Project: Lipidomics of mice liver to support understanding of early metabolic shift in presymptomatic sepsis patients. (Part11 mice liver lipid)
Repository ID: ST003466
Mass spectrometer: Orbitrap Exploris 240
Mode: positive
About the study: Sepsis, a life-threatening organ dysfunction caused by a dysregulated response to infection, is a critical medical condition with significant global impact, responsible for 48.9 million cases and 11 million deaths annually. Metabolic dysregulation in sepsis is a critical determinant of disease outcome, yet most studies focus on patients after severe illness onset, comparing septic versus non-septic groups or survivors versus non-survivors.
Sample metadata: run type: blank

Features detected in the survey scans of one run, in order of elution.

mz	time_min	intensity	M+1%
294.878	0.60	8.4e4	-
225.110	0.60	7.6e4	-
339.264	0.61	7.7e4	-
616.825	0.61	4.9e4	-
262.238	0.62	2.0e5	-
278.232	0.62	1.7e5	-
480.850	0.62	1.2e5	-
231.159	0.62	7.0e4	-
548.838	0.62	6.8e4	-
281.174	0.62	6.4e4	-
353.280	0.62	6.4e4	-
324.238	0.63	1.1e5	-
260.203	0.63	1.0e5	-
264.232	0.64	8.2e4	-
331.209	0.64	8.0e4	-
344.243	0.64	4.9e4	-
226.180	0.65	1.9e5	-
367.269	0.65	1.6e5	-
384.296	0.65	1.2e5	-
382.280	0.65	1.0e5	-
207.159	0.65	6.2e4	-
244.191	0.65	4.7e4	-
304.264	0.66	1.4e5	17
440.322	0.66	1.2e5	-
248.222	0.66	5.6e4	-
265.201	0.66	5.1e4	-
442.338	0.67	1.6e5	-
290.269	0.67	1.3e5	-
228.196	0.69	1.8e5	-
498.364	0.69	8.2e4	-
250.178	0.69	8.2e4	-
323.243	0.69	6.4e4	-
381.311	0.69	5.7e4	-
500.379	0.70	1.1e5	-
426.306	0.70	4.5e4	-
398.311	0.71	5.9e4	-
267.195	0.72	1.8e5	18
260.222	0.72	1.2e5	-
330.264	0.72	5.9e4	-
484.348	0.72	5.3e4	-
456.353	0.73	7.8e4	-
226.217	0.74	1.7e5	-
432.238	0.74	1.0e5	-
213.147	0.74	4.6e4	-
249.185	0.77	7.5e4	-
474.285	0.78	1.0e5	-
453.167	0.78	8.9e4	-
343.295	0.78	8.3e4	-
432.253	0.78	7.9e4	-
318.281	0.78	6.9e4	-
355.070	0.80	8.7e4	-
269.211	0.80	6.7e4	-
358.295	0.80	4.7e4	-
437.193	0.81	1.2e5	36
302.269	0.81	5.6e4	-
255.944	0.82	1.3e5	-
601.375	0.82	5.2e4	-
402.834	0.82	4.6e4	-
216.951	0.82	4.6e4	-
316.265	0.83	1.2e5	-
306.872	0.83	7.3e4	-
375.322	0.83	6.7e4	-
565.855	0.83	6.3e4	43
244.264	0.84	1.6e5	21
253.180	0.84	1.3e5	-
316.284	0.84	5.1e4	-
337.075	0.87	7.4e4	-
277.216	0.89	4.6e4	-
478.322	0.91	6.9e4	31
381.254	0.93	6.7e4	-
510.168	0.95	5.7e4	50
358.201	0.95	5.6e4	-
335.125	0.95	4.7e4	-
301.249	0.98	1.6e5	-
302.269	1.00	5.4e4	-
271.227	1.00	5.0e4	-
301.141	1.02	7.2e4	-
298.082	1.06	2.0e5	-
281.051	1.06	1.4e5	-
299.078	1.06	1.1e5	-
225.043	1.06	9.4e4	-
224.063	1.06	7.9e4	-
300.061	1.06	7.5e4	-
225.061	1.06	5.7e4	-
316.321	1.10	8.4e4	-
232.928	1.11	2.0e5	-
482.324	1.14	6.2e4	-
300.290	1.14	5.9e4	-
474.833	1.15	5.5e4	-
332.317	1.19	5.9e4	-
521.118	1.22	5.7e4	52
584.187	1.22	5.0e4	-
284.331	1.27	1.1e5	20
272.258	1.28	6.6e4	-
297.242	1.28	5.9e4	-
299.258	1.30	6.4e4	-
652.416	1.30	5.1e4	-
329.280	1.32	9.3e4	-
496.340	1.33	6.1e4	-
251.047	1.37	7.4e4	-
